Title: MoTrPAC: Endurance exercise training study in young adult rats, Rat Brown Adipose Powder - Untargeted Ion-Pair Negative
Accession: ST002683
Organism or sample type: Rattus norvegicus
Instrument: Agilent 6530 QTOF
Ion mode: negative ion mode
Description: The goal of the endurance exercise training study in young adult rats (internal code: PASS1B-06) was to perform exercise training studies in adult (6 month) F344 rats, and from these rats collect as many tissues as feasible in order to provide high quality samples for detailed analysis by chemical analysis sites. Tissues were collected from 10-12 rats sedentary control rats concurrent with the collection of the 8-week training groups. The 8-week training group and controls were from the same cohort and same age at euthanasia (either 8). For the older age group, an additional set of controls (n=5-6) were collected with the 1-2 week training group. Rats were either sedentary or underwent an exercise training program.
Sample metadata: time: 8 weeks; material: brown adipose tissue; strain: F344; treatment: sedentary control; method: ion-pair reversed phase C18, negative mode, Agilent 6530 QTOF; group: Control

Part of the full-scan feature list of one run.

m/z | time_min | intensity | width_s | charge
1117.053 | 14.03 | 2.7e3 | 12 | 1
467.270 | 14.07 | 3.1e3 | 6 | -
1143.018 | 14.07 | 2.5e3 | 4 | -
825.998 | 14.07 | 2.1e3 | 4 | -
471.248 | 14.08 | 6.4e3 | 6 | -
231.935 | 14.08 | 6.2e3 | 7 | -
1122.984 | 14.08 | 3.9e3 | 6 | -
1141.016 | 14.08 | 3.7e3 | 7 | -
572.291 | 14.08 | 3.7e3 | 6 | -
1167.018 | 14.08 | 3.0e3 | 6 | 1
1161.018 | 14.08 | 2.9e3 | 6 | -
1189.027 | 14.08 | 2.8e3 | 6 | -
1055.008 | 14.08 | 2.5e3 | 6 | -
473.203 | 14.08 | 2.3e3 | 4 | -
1061.016 | 14.08 | 2.1e3 | 6 | -
1166.656 | 14.10 | 9.2e3 | 6 | -
472.242 | 14.10 | 3.0e3 | 18 | -
280.149 | 14.10 | 2.8e3 | 6 | -
1125.012 | 14.10 | 2.8e3 | 6 | -
1152.027 | 14.10 | 2.1e3 | 6 | -
993.001 | 14.10 | 2.1e3 | 7 | -
1072.018 | 14.10 | 2.1e3 | 6 | -
494.276 | 14.12 | 3.7e3 | 4 | -
1179.015 | 14.12 | 3.2e3 | 10 | -
1113.014 | 14.12 | 2.9e3 | 6 | -
1147.010 | 14.12 | 2.9e3 | 7 | -
1109.016 | 14.12 | 2.9e3 | 6 | -
1103.014 | 14.12 | 2.9e3 | 9 | 1
1099.019 | 14.12 | 2.8e3 | 6 | -
1091.010 | 14.12 | 2.8e3 | 6 | 1
1081.005 | 14.12 | 2.7e3 | 7 | -
1063.007 | 14.12 | 2.7e3 | 6 | -
1077.006 | 14.12 | 2.6e3 | 30 | -
1045.012 | 14.12 | 2.5e3 | 6 | -
1011.003 | 14.12 | 2.4e3 | 6 | -
1090.023 | 14.12 | 2.3e3 | 9 | -
1031.014 | 14.12 | 2.2e3 | 6 | 1
1112.024 | 14.12 | 2.2e3 | 6 | -
1116.024 | 14.12 | 2.1e3 | 7 | -
498.277 | 14.12 | 2.0e3 | 8 | -
